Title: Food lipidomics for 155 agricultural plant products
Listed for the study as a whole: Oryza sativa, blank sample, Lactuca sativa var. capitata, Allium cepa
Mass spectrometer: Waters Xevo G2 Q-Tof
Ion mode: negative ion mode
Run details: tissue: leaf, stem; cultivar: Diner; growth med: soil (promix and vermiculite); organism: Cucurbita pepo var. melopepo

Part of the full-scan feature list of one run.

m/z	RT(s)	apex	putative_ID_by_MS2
132.8681	25	1.4e3
134.8652	25	1.2e3
176.8443	26	1.5e3
210.9494	29	8.7e2
180.8400	33	1.2e3
176.8438	34	1.4e3
219.8456	34	9.8e2
219.8455	43	9.6e2
180.8395	46	1.1e3
210.9515	47	8.8e2
160.8412	49	9.9e2
176.8455	54	1.2e3
219.8454	61	1.2e3
109.0424	64	8.6e2
180.8382	64	1.1e3
180.9192	66	1.0e3
219.8462	72	1.1e3
221.8425	77	9.5e2
176.8431	78	1.5e3
474.2619	80	1.3e3
219.8466	86	1.0e3
559.3148	89	3.8e3
559.3108	89	3.8e3
513.3080	89	1.2e3
221.8437	90	1.0e3
325.1866	91	1.4e3
221.8427	97	9.7e2
219.8458	97	1.5e3
180.8415	100	1.2e3
221.8438	103	1.1e3
485.2823	107	1.6e4
219.8455	114	1.1e3
452.2789	115	4.1e3
540.3301	115	1.1e3
412.2859	115	2.1e3
176.8444	118	1.6e3
109.0414	118	9.8e2
478.1142	118	8.7e2
221.8456	118	9.1e2
219.8440	119	1.2e3
219.8461	120	1.4e3
180.8404	122	1.2e3
655.2083	123	1.5e3
493.2956	129	4.8e3
550.3534	129	1.2e3
610.3753	130	1.1e4
176.8416	133	9.9e2
219.8479	135	1.2e3
197.8088	138	1.2e3
219.8450	138	1.5e3
277.2183	142	2.4e4
178.8427	142	2.5e3
219.8480	142	1.4e3
180.8403	142	1.3e3
438.0622	142	9.4e2
440.0567	142	8.6e2
636.3922	145	8.9e2
645.4186	145	5.5e3
195.8112	147	9.0e2
636.4237	147	1.7e3
158.9781	149	1.1e3
746.4575	149	1.2e3
100.9331	150	1.0e3
322.7129	150	9.2e2
253.2191	151	1.5e3
652.4198	151	1.1e3
652.4263	152	1.4e3
646.4156	152	9.9e2
637.3900	152	9.5e2
635.3918	153	1.3e3
634.4101	154	1.0e3
669.4541	156	1.1e3
197.8100	158	1.1e3
221.8416	159	9.2e2
279.2340	159	6.3e3
176.8448	159	1.7e3
645.4195	161	1.2e3
967.5671	161	2.2e3
219.8466	162	1.4e3
997.5776	162	1.0e3
1013.5746	162	1.0e3
197.8083	166	9.8e2
221.8417	167	1.1e3
760.4779	167	3.2e3
761.4854	168	1.3e3
197.8111	169	8.8e2
197.8087	170	1.2e3
221.8422	171	8.6e2
944.5867	172	9.9e2
255.2329	172	6.3e3
856.5367	173	7.0e3
840.5401	173	1.3e3
806.5187	176	1.6e3
844.4913	176	1.1e3
851.5172	176	4.4e3
841.4868	176	2.9e3
857.5363	176	1.7e3
787.5060	176	1.4e3
868.5083	176	1.4e3
805.5137	177	3.0e3
826.5002	177	9.0e2
835.5198	177	3.4e3
841.4960	177	2.8e3
825.4930	178	1.6e3
669.4542	178	9.6e2
605.4118	178	1.1e3
221.8398	178	9.0e2
617.4085	179	5.0e3
281.2495	179	2.5e3
197.8074	179	9.4e2
607.3786	179	1.2e3
109.0401	180	1.1e3
197.8107	182	9.8e2
870.5516	183	1.3e3
823.4696	184	1.6e3
858.5528	185	3.3e3
669.4527	185	1.0e3
269.2484	187	1.0e3
633.4320	187	8.6e2
619.4228	188	2.4e4
609.3939	188	5.6e3
734.4782	188	5.5e3
805.5255	188	9.3e2
744.4802	188	9.2e2
836.5445	189	9.0e2
822.5325	190	1.6e3
195.8145	190	9.8e2
837.4837	192	1.4e5
935.4540	192	2.4e3
853.4858	193	8.1e3
607.4232	193	4.3e3
818.5569	193	2.4e3
834.5509	194	1.3e4
803.4703	194	1.4e3
800.5453	195	9.2e2
619.4224	196	2.2e4
609.3903	197	4.7e3
813.4825	198	6.7e3
736.4922	198	4.4e3
765.4747	199	8.5e3	PG 36:6, C42H71O10P [M-H]-
633.4393	199	1.5e3
283.2634	200	4.2e3
621.4377	201	3.6e4
611.4093	201	7.1e3
801.4819	202	3.8e3
848.5647	202	1.7e3
715.4539	202	1.1e3
839.4988	203	4.1e4
967.5634	203	4.6e3
855.5055	203	4.7e3
813.4832	206	3.5e3
827.4983	206	1.0e3
955.5612	206	2.9e3
180.8400	206	1.0e3
816.5369	206	4.6e3
669.4485	206	9.1e2
866.5191	207	2.3e3
997.5446	207	1.1e3
829.4886	207	2.3e3
705.4510	208	2.6e4	*OCC(COP(=O)(O)OC)O* with * = 2 chains, 36:6 in total, C40H67O8P [M-H]-
800.5494	208	1.9e3
738.5096	208	1.7e3
801.5413	208	1.6e3
767.4887	208	1.1e3
815.4999	210	2.4e5
791.4973	210	2.6e3
981.5803	212	2.4e5
831.5052	212	3.6e4	PI 34:3, C43H77O13P [M-H]-
935.5762	212	1.9e4
995.5967	212	7.9e3
998.5669	212	2.1e3
741.4719	214	4.3e4
822.5288	216	6.8e4	PC 36:6, C44H76NO8P [M+HCOO]-
762.5080	216	1.4e3
1600.0635	216	1.4e3
743.4872	218	8.9e4	PG 34:3, C40H73O10P [M-H]-
1487.9759	218	9.8e3
806.5115	218	2.4e3
1479.9829	218	1.9e3
717.4719	218	1.8e3
1522.0142	218	1.5e3
843.4124	218	1.4e3
772.5137	218	1.1e3
707.4681	219	1.5e4	C40H68O8P-
693.4725	219	1.9e3
983.5952	221	2.1e4
756.4827	221	1.5e3
799.5359	221	1.5e3
757.4971	221	9.4e2
681.4492	223	4.3e3
765.5121	223	1.5e3
845.5192	223	9.4e2
819.5285	227	1.2e6
758.5443	227	1.3e5
824.5469	227	2.1e4	PC 36:5, C44H78NO8P [M+HCOO]-
773.5239	227	1.7e4
836.5224	227	6.0e3
1599.0763	227	3.8e3
775.5316	227	3.8e3
761.5528	227	3.2e3
277.2180	227	2.7e3
857.5630	227	2.1e3
810.5009	227	2.1e3
816.5234	227	9.9e2
683.4684	229	4.5e4	C38H69O8P [M-H]-
736.4918	229	1.6e4	PE 36:5, C41H72NO8P [M-H]-
843.5334	229	1.3e4
1512.0228	229	3.1e3
698.4741	229	1.6e3
959.5984	230	9.7e4
1598.0720	230	2.1e3
1496.0277	230	2.1e3
719.4879	232	7.4e4
795.5276	232	2.1e4
709.4801	232	3.6e3
1435.0469	232	3.0e3
745.5031	234	3.6e4	PG 34:2, C40H75O10P [M-H]-
1492.0256	234	1.7e3
1558.0876	234	1.2e3
800.5459	236	1.0e5	PC 34:3, C42H78NO8P [M+HCOO]-
721.5032	236	6.9e4	PG 32:0, C38H75O10P [M-H]-
723.5109	236	7.4e3
740.5255	236	2.6e3
814.5600	236	2.1e3
712.4938	238	1.4e5	PE 34:3, C39H72NO8P [M-H]-
821.5447	238	3.5e4
1425.9911	238	5.6e3
1498.0504	238	3.9e3
1468.0472	238	3.3e3
1491.0447	238	2.1e3
748.5237	241	1.3e4
685.4841	241	1.3e4	C38H70O8P-
826.5634	241	1.2e4
838.5361	241	1.5e3
738.5110	243	8.6e3
961.6141	245	8.7e3
847.5591	245	6.5e3
776.5460	245	1.9e3
659.4690	246	4.5e3
688.4980	246	1.7e3
180.8372	247	1.2e3
871.5651	247	1.1e3
814.5389	248	9.9e3
787.5167	248	9.8e3
178.8409	248	3.2e3
911.5256	248	2.4e3
790.5121	248	1.9e3
835.5649	248	1.7e3
158.9738	248	1.1e3
1438.0367	248	9.0e2
797.5449	249	5.0e4
711.4991	249	3.4e3
1468.0530	249	1.9e3
1556.1214	249	1.3e3
714.5098	251	4.8e4	PE 34:2, C39H74NO8P [M-H]-
802.5633	251	3.0e4
661.4838	251	2.2e3
1464.0384	251	1.7e3
1430.0337	251	1.6e3
742.5325	251	9.1e2
747.5205	253	3.5e4	PG 34:1, C40H77O10P [M-H]-
823.5615	253	1.8e4
987.6277	253	6.1e3
1526.0780	253	2.1e3
1493.0886	253	1.1e3
1472.0643	253	1.1e3
840.5638	255	1.5e3
841.5547	255	1.4e3
687.5016	256	2.8e3
176.8437	256	1.8e3
813.5405	256	1.7e3
749.5355	257	3.8e4	PG 34:0, C40H79O10P [M-H]-
1500.0737	257	2.4e3
967.5066	257	9.6e2
1507.0803	257	9.6e2
849.5735	258	2.3e3
1502.0745	258	1.1e3
963.6330	259	2.0e3
828.5790	261	1.9e4
740.5250	261	1.3e4	PE 36:3, C41H76NO8P [M-H]-
782.5383	261	1.0e3
799.5589	262	1.0e4
816.5581	262	2.0e3
411.3839	264	1.1e4
941.4890	266	3.1e3
1319.8996	266	1.8e3
970.5174	266	1.7e3
687.4942	266	1.0e3
951.5131	267	4.2e5
965.5280	267	1.0e4
968.5115	267	4.5e3
716.5264	268	3.3e3
197.8086	268	1.2e3
1065.4928	270	3.5e3
969.5129	270	2.8e3
989.5400	270	2.3e3
990.5421	271	2.6e3
942.4914	271	1.9e3
176.8446	272	1.8e3
825.5729	273	7.0e3
804.5765	273	5.0e3
947.6831	273	1.1e3
801.5473	273	9.1e2
815.5381	274	2.3e3
1012.5287	274	1.7e3
1011.5330	274	1.5e3
817.5461	274	1.1e3
843.5644	274	1.0e3
815.5533	275	1.7e3
922.6444	275	1.3e3
689.5143	275	1.1e3
1013.5471	275	9.0e2
1015.6551	276	1.3e3
742.5394	276	5.7e3
832.5949	276	1.5e3
851.5811	277	8.8e2
505.4326	278	1.6e3
800.5467	278	1.1e3
830.5922	279	7.4e3	PC 36:2, C44H84NO8P [M+HCOO]-
367.3579	279	2.9e3
802.5617	279	2.3e3
933.5021	279	1.5e3
581.5261	280	3.2e3
801.5717	280	3.0e3
180.8401	280	1.3e3
1273.8775	281	1.1e3
990.5383	282	2.5e3
965.5291	282	1.8e3
1003.4830	282	1.3e3
951.5162	283	7.2e4
968.5109	283	4.4e3
1065.4903	283	3.8e3
989.5472	283	1.7e3
774.6053	283	1.3e3
941.4891	284	2.7e3
197.8070	284	1.0e3
944.4835	285	9.6e2
768.5561	286	3.2e3
827.5948	287	1.7e3
860.6479	288	1.7e4	C47H90NO12-
814.6451	288	8.9e3
850.6193	288	8.8e3	C46H89ClNO10-
877.6386	288	5.4e3
912.6100	288	2.0e3
827.5884	288	1.9e3
828.5873	288	1.7e3
899.6762	288	8.7e2
928.6450	290	9.8e2
857.6036	291	1.1e3
856.6121	291	1.8e3
800.5384	291	1.1e3
508.4762	291	3.7e3
828.5722	292	1.0e3
109.0405	292	8.7e2
439.4169	292	4.1e3
669.4535	292	1.4e3
800.5554	292	1.0e3
840.5795	292	2.0e3
450.3539	294	1.4e3
935.5213	295	1.2e4
953.5119	295	1.2e3
834.6236	296	1.3e3
844.6441	296	1.3e3
796.6251	297	1.4e3
100.9330	297	1.1e3
842.6357	297	3.1e3
843.6517	297	2.0e3
833.6085	298	1.6e3
841.5818	298	9.7e2
859.6238	298	1.7e3
998.5194	298	1.4e3
832.6079	298	3.2e3
951.5132	298	9.8e2
768.5635	299	1.6e3
197.8091	299	8.7e2
531.4407	299	1.4e3
999.5290	299	1.0e3
767.5611	300	2.8e3
782.5721	300	1.2e3
997.5227	300	1.8e3
829.6576	301	1.4e3
926.6298	301	1.5e3
989.6468	301	1.0e3
874.6661	301	6.1e3
828.6551	301	2.6e3
891.6532	301	2.4e3
953.5294	302	3.4e3
770.5641	302	1.4e3
1043.6912	302	1.2e3
864.6371	302	5.0e3
875.6672	302	3.3e3
892.6584	302	1.3e3
988.6477	302	9.4e2
998.5170	302	1.3e3
972.5348	303	1.0e3
770.5733	303	1.9e3
854.5976	304	9.1e2
972.5260	305	1.3e3
997.5176	305	1.2e3
829.6122	305	8.7e2
